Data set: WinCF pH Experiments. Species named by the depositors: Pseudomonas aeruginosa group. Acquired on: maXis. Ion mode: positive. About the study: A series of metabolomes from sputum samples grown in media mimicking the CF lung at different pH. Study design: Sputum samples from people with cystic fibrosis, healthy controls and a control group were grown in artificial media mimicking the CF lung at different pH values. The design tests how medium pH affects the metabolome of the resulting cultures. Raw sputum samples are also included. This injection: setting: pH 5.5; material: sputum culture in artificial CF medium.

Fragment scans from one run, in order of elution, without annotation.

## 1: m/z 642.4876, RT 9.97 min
- LARGE (>10%): 253.067; 181.048; 510.562; 213.073; 235.062; 209.076; 211.052; 254.069; 309.127; 202.072; 229.068; 511.546; 439.270; 314.195; 167.065; 181.085; 157.053; 254.266; 280.349; 328.237; 182.063; 165.056; 426.356; 168.112; 223.028; 310.126; 235.091; 193.118

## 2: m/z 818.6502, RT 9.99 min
- LARGE (>10%): 184.072; 185.074; 536.580; 510.557
- SMALL (<10%): 818.643; 482.527; 495.565; 775.497; 538.580; 265.249; 325.151; 760.587; 815.659; 539.589; 136.056; 816.565; 118.081; 494.947; 761.563; 152.997; 503.435; 62.016; 104.117; 538.618; 799.667; 773.501; 119.081; 326.142

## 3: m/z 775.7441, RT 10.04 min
- LARGE (>10%): 184.122; 775.751; 494.690; 630.723; 511.691; 510.695; 495.706; 185.122; 637.739; 633.759; 153.982; 633.719; 329.780; 130.128; 136.140; 167.111; 773.883; 182.075; 149.153; 302.280; 437.202; 186.138; 471.457; 222.202; 487.555; 675.806; 265.165
- SMALL (<10%): 772.810

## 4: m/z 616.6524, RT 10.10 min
- LARGE (>10%): 616.655; 124.103
- SMALL (<10%): 256.271; 191.182; 161.151; 461.425; 138.113; 247.056; 107.099; 298.373; 506.610; 144.132; 361.409; 614.706; 481.343; 509.500; 287.314; 369.366; 385.369; 582.121; 596.657; 307.295; 327.361; 373.385; 150.148; 335.297; 457.484; 255.199

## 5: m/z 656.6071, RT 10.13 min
- LARGE (>10%): 225.108; 243.126; 207.094; 226.116; 264.162; 355.262
- SMALL (<10%): 265.159; 197.107; 179.095; 244.129; 208.102; 189.081; 308.371; 300.337; 161.084; 166.116; 227.115; 304.047; 208.158; 287.353; 409.954; 194.006; 190.777; 560.476; 124.137; 124.960; 133.102; 154.183

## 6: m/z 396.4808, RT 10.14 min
- LARGE (>10%): 396.480; 394.404; 172.197; 214.249; 285.339; 144.168; 367.038; 107.106; 149.048; 170.175; 228.261; 173.194; 354.420; 182.217; 269.176; 270.304; 201.234; 110.120; 116.126; 158.175; 318.287; 128.122; 141.106; 284.335; 160.134; 262.976; 215.168; 339.395

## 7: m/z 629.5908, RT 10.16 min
- LARGE (>10%): 629.597; 317.264; 151.133; 510.651; 349.282; 328.306
- SMALL (<10%): 190.141; 333.314; 137.102; 282.333; 295.303; 94.082; 118.108; 195.130; 236.198; 113.115; 627.547; 135.139; 506.549; 177.015; 286.359; 251.192; 452.379; 301.266; 560.693; 627.674; 121.123; 251.163

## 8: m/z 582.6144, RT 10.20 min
- LARGE (>10%): 255.263; 283.298; 254.311; 282.347; 536.640; 256.264; 492.603; 284.298; 521.645; 537.661; 538.657; 286.334; 296.363; 493.602; 255.321; 241.104; 580.549; 154.114; 151.169; 327.345; 505.423; 449.794; 271.104; 97.112; 348.400; 540.473; 95.101; 175.146

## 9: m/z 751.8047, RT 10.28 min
- LARGE (>10%): 320.242; 321.246; 184.126; 613.714; 494.673; 185.129; 482.660
- SMALL (<10%): 511.704; 600.870; 338.264; 510.706; 154.183; 246.227; 218.213; 307.281; 495.704; 433.413; 118.131; 143.129; 161.127; 340.276; 749.710; 109.110; 265.333; 315.070; 498.488; 708.802; 285.220

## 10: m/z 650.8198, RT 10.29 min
- LARGE (>10%): 282.352; 607.548; 647.647; 282.222; 264.997; 174.159; 351.355; 264.194; 263.328; 648.792; 277.286; 632.799; 227.248; 165.194; 247.312; 203.202; 510.704; 278.298; 553.487; 105.099; 224.282; 225.143; 495.404; 538.720; 267.151; 339.418; 96.114; 188.123

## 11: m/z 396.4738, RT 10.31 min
- LARGE (>10%): 396.474; 144.158; 394.411; 284.335; 145.162; 143.143; 109.111; 261.309
- SMALL (<10%): 351.413; 144.181; 123.156; 171.124; 331.240; 100.092; 334.396; 271.890; 111.133; 394.323; 200.224; 283.346; 369.436; 134.114; 135.057; 295.217; 141.185; 174.201; 116.125; 202.249

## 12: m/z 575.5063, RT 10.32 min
- LARGE (>10%): 575.509; 463.367
- SMALL (<10%): 351.221; 256.293; 284.331; 264.297; 464.379; 132.132; 240.286; 573.353; 133.106; 164.103; 573.463; 495.526; 155.121; 572.516; 573.545; 175.171; 203.044; 573.561; 391.655; 519.633; 572.630; 496.606; 97.112; 333.197; 121.115; 135.132

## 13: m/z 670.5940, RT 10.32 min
- LARGE (>10%): 670.593; 629.461; 630.475; 668.701; 558.446; 204.166; 625.547; 341.343; 177.142; 668.775; 178.141; 205.174; 258.317; 268.302
- SMALL (<10%): 322.318; 391.356; 192.128; 435.500; 311.342; 434.530; 463.504; 162.115; 369.390; 276.164; 190.135; 336.321; 337.319; 667.675

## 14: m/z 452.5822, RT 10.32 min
- LARGE (>10%): 436.534; 137.149; 395.442; 205.066; 312.373; 352.912; 437.481; 101.071; 142.178; 139.168; 414.733; 109.118; 125.014; 366.801; 450.473; 320.368; 119.063; 354.325; 407.333; 105.081; 350.251; 133.093; 177.187; 395.097; 432.469; 169.040; 380.468; 277.286

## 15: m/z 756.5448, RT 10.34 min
- LARGE (>10%): 184.072; 756.536
- SMALL (<10%): 697.464; 320.148; 754.762; 185.072; 695.515; 754.673; 99.931; 696.525; 186.087; 382.286; 146.984; 143.032; 123.923; 183.959; 194.993; 483.536; 338.282; 181.051; 213.140; 753.621; 445.116; 496.329; 735.604; 183.905; 218.122; 374.333

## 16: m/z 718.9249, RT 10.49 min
- LARGE (>10%): 575.588; 576.597; 184.101; 577.603; 718.925; 264.309; 193.189; 605.633; 307.329; 716.889; 716.927; 239.273; 716.730; 95.102; 263.279; 151.171; 209.180; 147.136; 456.194; 579.618; 138.153; 97.113; 188.136; 208.111; 461.397; 142.845; 187.098; 337.324

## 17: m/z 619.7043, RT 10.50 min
- LARGE (>10%): 521.367; 619.698; 335.158; 523.374; 333.161; 524.374; 262.320; 225.111; 205.136; 617.707; 363.390; 150.147; 617.648; 121.122; 139.136; 163.197; 327.382; 495.696; 601.495; 378.410; 247.269; 335.005; 565.509; 316.152; 319.121; 123.119; 453.351; 281.007

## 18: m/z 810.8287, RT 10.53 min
- LARGE (>10%): 184.124; 810.823; 185.130; 510.701
- SMALL (<10%): 808.833; 149.920; 185.192; 742.736; 109.129; 367.348; 253.176; 147.024; 337.358; 171.185; 363.339; 505.564; 535.649; 619.668; 166.183; 213.180; 419.433; 165.124; 433.407; 443.464; 522.643; 537.509; 642.776; 165.213

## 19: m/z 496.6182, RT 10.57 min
- LARGE (>10%): 268.335; 254.318; 270.310; 282.352; 256.307; 334.739; 244.307; 240.301; 153.136; 494.723; 424.484; 161.154; 444.104; 389.038; 478.533; 242.291; 409.031; 422.484; 431.335; 478.563; 199.197; 258.318; 283.348; 432.120; 281.731; 140.092; 222.127; 296.371

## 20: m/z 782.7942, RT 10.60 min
- LARGE (>10%): 184.124; 782.786; 297.185; 599.677; 724.708; 723.714; 353.260; 167.185; 123.060
- SMALL (<10%): 575.597; 600.664; 147.023; 269.173; 235.163; 274.210; 393.415; 409.362; 185.128; 219.279; 393.316; 779.766; 392.323; 277.867; 389.442; 778.782; 365.296; 491.492; 330.382

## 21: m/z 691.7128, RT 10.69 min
- LARGE (>10%): 691.712; 689.706; 688.882; 482.661; 177.161; 511.730; 689.957; 300.339; 689.877; 494.678; 496.734; 419.339; 579.558; 620.714; 184.145; 539.813; 436.471; 494.720; 627.627; 327.296; 221.198; 478.551; 550.895; 577.678; 148.143; 297.216; 327.344; 497.674

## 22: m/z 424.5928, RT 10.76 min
- LARGE (>10%): 184.167; 194.108; 351.341; 102.124; 422.357; 162.148; 231.288; 98.100; 214.253; 152.197; 262.072; 369.307; 266.165; 422.067; 145.150; 422.328

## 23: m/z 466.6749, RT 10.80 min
- LARGE (>10%): 466.673; 464.656
- SMALL (<10%): 144.116; 181.181; 95.120; 133.108; 464.384; 177.221; 373.362; 144.155; 144.181; 464.521; 464.737; 287.260; 184.163; 397.857; 171.183; 120.115; 235.157; 181.941; 121.137; 369.894; 313.367; 462.860; 359.921; 334.159; 373.401

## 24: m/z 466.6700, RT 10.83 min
- LARGE (>10%): 466.671; 464.650
- SMALL (<10%): 193.250; 464.724; 406.802; 91.099; 339.337; 424.485; 162.181; 453.833; 244.045; 327.395; 431.527; 464.534; 98.101; 319.326; 364.443

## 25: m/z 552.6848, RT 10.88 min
- LARGE (>10%): 254.320; 550.710; 532.635; 255.320; 298.357; 226.280; 552.678; 299.356; 534.638; 270.324; 296.366; 228.274; 517.625; 177.011; 178.037; 325.273; 207.126; 549.649; 221.143; 363.390; 422.498; 283.307; 311.339; 441.212; 502.615; 533.034; 144.955; 389.907

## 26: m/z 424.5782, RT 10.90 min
- LARGE (>10%): 172.219; 422.394; 411.700; 298.066; 102.122; 130.152; 115.147; 308.941; 383.055; 361.730; 410.986; 256.218; 335.006; 390.311; 186.141; 97.131; 157.108; 252.855; 265.261; 403.300; 294.189; 126.117; 186.234; 197.182; 255.191; 297.218; 116.090

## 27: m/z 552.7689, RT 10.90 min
- LARGE (>10%): 552.777; 550.790; 311.389; 511.722; 492.699; 532.691; 464.658; 202.233; 321.096; 510.707; 492.967; 536.752; 549.730; 434.430; 176.089; 268.147; 528.090; 377.708; 506.723; 185.163; 312.388; 98.129; 108.000; 124.045; 197.950; 533.790; 550.513

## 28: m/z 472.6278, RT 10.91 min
- LARGE (>10%): 470.516; 148.132; 111.113; 343.424; 147.158; 442.535; 124.127; 221.182; 326.251; 470.457; 133.108; 470.293; 293.300; 161.184; 470.108; 217.255; 469.672; 425.431; 447.514; 461.718

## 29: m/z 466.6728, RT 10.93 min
- LARGE (>10%): 466.675
- SMALL (<10%): 396.339; 427.969; 145.156; 175.162; 464.541; 247.841; 411.385; 251.249; 216.207; 416.867; 399.845; 273.138; 459.341; 463.124; 319.236; 388.709; 373.004

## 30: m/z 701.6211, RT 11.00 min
- LARGE (>10%): 184.128; 701.623; 125.042; 685.629; 562.686; 184.170; 249.253; 551.595; 208.135; 686.640; 253.153; 124.121; 135.156; 114.012
- SMALL (<10%): 697.849; 358.171; 562.952; 177.169; 570.872; 561.651; 281.319; 685.780; 698.842; 330.139; 698.779; 551.464; 361.414; 561.698

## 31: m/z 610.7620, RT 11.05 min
- LARGE (>10%): 283.350; 255.308; 284.355; 610.761
- SMALL (<10%): 511.717; 257.309; 520.728; 226.858; 256.320; 297.369; 233.062; 219.277; 608.860; 269.335; 492.938; 591.804; 133.129; 240.232; 264.741; 297.244; 167.111; 365.352; 590.929; 213.098; 354.407; 193.181; 290.716; 312.381

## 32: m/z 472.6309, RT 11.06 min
- LARGE (>10%): 302.256; 171.114; 149.025; 347.413; 127.149; 193.189; 358.288; 470.505; 183.114; 282.264; 411.154; 131.125; 333.311; 470.693; 371.358; 470.534; 207.198; 393.438; 427.129; 380.342; 405.373; 332.277; 378.313; 429.429; 189.222; 357.321; 469.680; 315.367

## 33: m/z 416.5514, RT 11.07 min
- LARGE (>10%): 253.256; 105.107; 261.269; 250.186; 369.336; 360.308; 313.284; 120.116; 242.173; 143.074; 315.272; 184.121; 162.186; 414.383; 345.892; 387.381; 212.225; 286.209; 369.310; 124.128; 369.280; 371.350; 313.003; 283.350; 343.367; 372.405

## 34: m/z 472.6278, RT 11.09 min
- LARGE (>10%): 470.515; 469.689; 122.126; 205.137; 406.475; 345.818; 356.143; 222.250; 189.125; 182.147; 121.108; 290.236; 214.189; 133.025; 302.357; 332.187; 470.689; 109.135; 369.801; 237.197; 389.446; 125.123; 261.238; 358.315; 414.305; 453.340; 371.404

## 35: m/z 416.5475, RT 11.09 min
- LARGE (>10%): 371.349; 108.120; 285.151; 109.104; 133.147; 352.905; 110.107; 145.146; 199.208; 406.772; 388.995; 386.255; 314.292; 320.334; 185.041; 305.292; 372.436; 178.169; 347.154; 342.227; 265.160; 360.225; 305.369; 313.243; 400.493; 179.125; 414.398; 163.049

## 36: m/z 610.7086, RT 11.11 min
- LARGE (>10%): 283.322; 284.326; 610.717; 311.361; 255.287
- SMALL (<10%): 256.290; 264.325; 328.381; 520.697; 265.329; 312.365; 608.806

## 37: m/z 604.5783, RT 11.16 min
- LARGE (>10%): 604.582; 282.309; 601.649; 347.295; 321.185; 602.486; 482.505; 601.613; 310.306; 453.661; 111.092; 309.176; 296.338; 602.917; 149.129; 534.381; 481.538; 286.299; 296.287; 298.319; 520.578; 135.119; 250.242; 312.312; 284.295; 494.589; 588.609; 191.022

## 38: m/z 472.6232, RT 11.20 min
- LARGE (>10%): 470.511; 469.686; 467.485; 470.684; 149.109; 275.206; 387.867; 161.182; 340.684; 422.062; 105.095; 204.243; 457.357; 462.422; 307.287; 359.306; 468.668; 124.119; 429.796; 276.345; 358.432; 458.331
- SMALL (<10%): 161.134; 305.376; 356.684; 147.157; 359.441; 271.314

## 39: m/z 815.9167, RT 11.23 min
- LARGE (>10%): 616.780; 184.126; 634.796; 510.726; 466.675; 369.244; 635.782; 618.798; 634.808; 796.899; 174.197; 636.818; 604.777; 605.777; 467.672; 601.679; 483.099; 210.223; 538.745; 800.912; 186.129; 152.123; 284.073; 482.669; 813.037; 177.155; 262.221; 379.310

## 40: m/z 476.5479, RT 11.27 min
- LARGE (>10%): 476.546; 474.567; 473.549; 256.304
- SMALL (<10%): 438.526; 454.505; 226.287; 252.298; 459.047; 220.257; 191.129; 177.044; 458.093; 228.265; 473.491; 191.206; 284.328; 147.140; 217.106; 474.486; 166.124; 355.273; 428.394; 446.290; 474.518; 165.142; 431.192; 442.030

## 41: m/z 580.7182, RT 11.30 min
- LARGE (>10%): 282.355; 254.320; 520.660; 521.672; 578.739; 283.355; 256.298; 284.333; 268.330; 580.726; 306.325; 240.288; 257.294; 298.356; 578.608; 578.649; 522.779; 349.036; 109.120; 286.350; 264.302; 270.314; 329.250; 228.272; 356.402; 578.440; 280.300; 463.295

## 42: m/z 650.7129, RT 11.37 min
- LARGE (>10%): 264.295; 647.701; 282.309; 648.670; 265.306; 295.294
- SMALL (<10%): 522.631; 648.716; 647.531; 143.099; 252.301; 633.688; 476.511; 248.262; 245.246; 309.305; 247.258; 521.628; 538.649; 161.089; 141.132; 160.149; 354.429; 522.682; 596.583; 525.654; 648.883; 308.363

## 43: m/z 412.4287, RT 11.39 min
- LARGE (>10%): 412.429; 410.492; 241.254; 119.109; 373.066; 97.084; 407.994; 194.160; 183.224; 298.279; 367.313; 123.062; 176.073; 158.179; 242.293; 256.291
- SMALL (<10%): 301.005; 95.069; 152.132; 221.261; 355.233; 139.140; 186.207; 343.297; 147.143; 206.928; 280.340; 289.152

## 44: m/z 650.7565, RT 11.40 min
- LARGE (>10%): 264.311; 282.332; 309.327; 648.719; 648.831; 295.308; 647.743; 284.345; 510.656; 630.743; 252.306; 283.329; 282.355; 137.158; 366.376; 241.257; 187.125; 265.317; 113.133; 314.384; 224.234; 123.137
- SMALL (<10%): 603.546; 631.750; 155.828; 425.366; 311.279; 211.238

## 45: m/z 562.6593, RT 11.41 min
- LARGE (>10%): 562.662; 124.130; 559.697; 559.649; 429.025; 560.746; 559.748; 110.141; 233.000; 123.145; 560.559; 127.142; 301.285; 520.737; 468.404; 277.210; 282.956; 154.084; 281.313; 301.116; 319.372; 543.668; 496.492; 123.936; 250.316
- SMALL (<10%): 264.332; 317.286; 325.405

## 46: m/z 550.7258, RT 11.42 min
- LARGE (>10%): 264.331; 282.346; 283.338; 492.673; 311.373; 534.710; 534.664; 510.688
- SMALL (<10%): 534.673; 493.678; 256.323; 264.225; 532.665; 501.791; 524.723; 294.362; 133.120; 476.120; 109.131; 125.166; 211.154; 307.086; 494.699; 204.915; 397.388; 201.822; 473.447; 191.215

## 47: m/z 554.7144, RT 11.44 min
- LARGE (>10%): 554.722; 311.384; 552.772; 464.654; 312.386; 534.719; 492.690; 552.709; 465.653; 511.719; 283.339; 520.738; 313.358; 551.742; 521.733; 282.084; 179.088; 510.713; 303.235; 213.833; 95.116; 264.302; 270.230

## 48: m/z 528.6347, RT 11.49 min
- LARGE (>10%): 528.632; 525.667; 526.611; 526.666; 254.318; 286.352; 280.312; 507.655; 226.288; 133.126; 475.957; 443.252; 198.242; 275.312; 262.299; 485.432; 272.335; 181.102; 124.101; 276.299; 439.339; 508.619; 239.245; 259.319; 307.847; 223.231; 268.336; 509.570

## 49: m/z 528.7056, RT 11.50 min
- LARGE (>10%): 525.738; 528.708; 526.734; 526.757; 526.694; 124.122; 491.466; 393.372; 507.666; 507.716; 521.181; 484.681; 163.201; 119.102
- SMALL (<10%): 287.196; 319.232; 527.198; 121.100; 525.556; 125.161; 156.008; 411.498; 496.039; 491.665; 493.683; 161.186; 173.126; 491.695

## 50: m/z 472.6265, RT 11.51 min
- LARGE (>10%): 469.688; 470.686; 163.181; 124.164; 469.758; 183.228; 151.196; 271.209; 428.429; 358.443; 121.141; 430.894; 258.034; 279.350; 419.322; 425.484; 470.420; 283.844; 357.420; 424.713; 240.143; 414.309

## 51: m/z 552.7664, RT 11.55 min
- LARGE (>10%): 492.697; 550.756; 552.766; 311.386; 464.657; 534.711; 466.677; 520.737; 511.711; 493.709; 536.724; 312.389; 159.017; 536.766; 492.792; 248.871; 282.170; 82.031; 298.030; 482.667; 132.166; 257.280; 532.702; 532.748
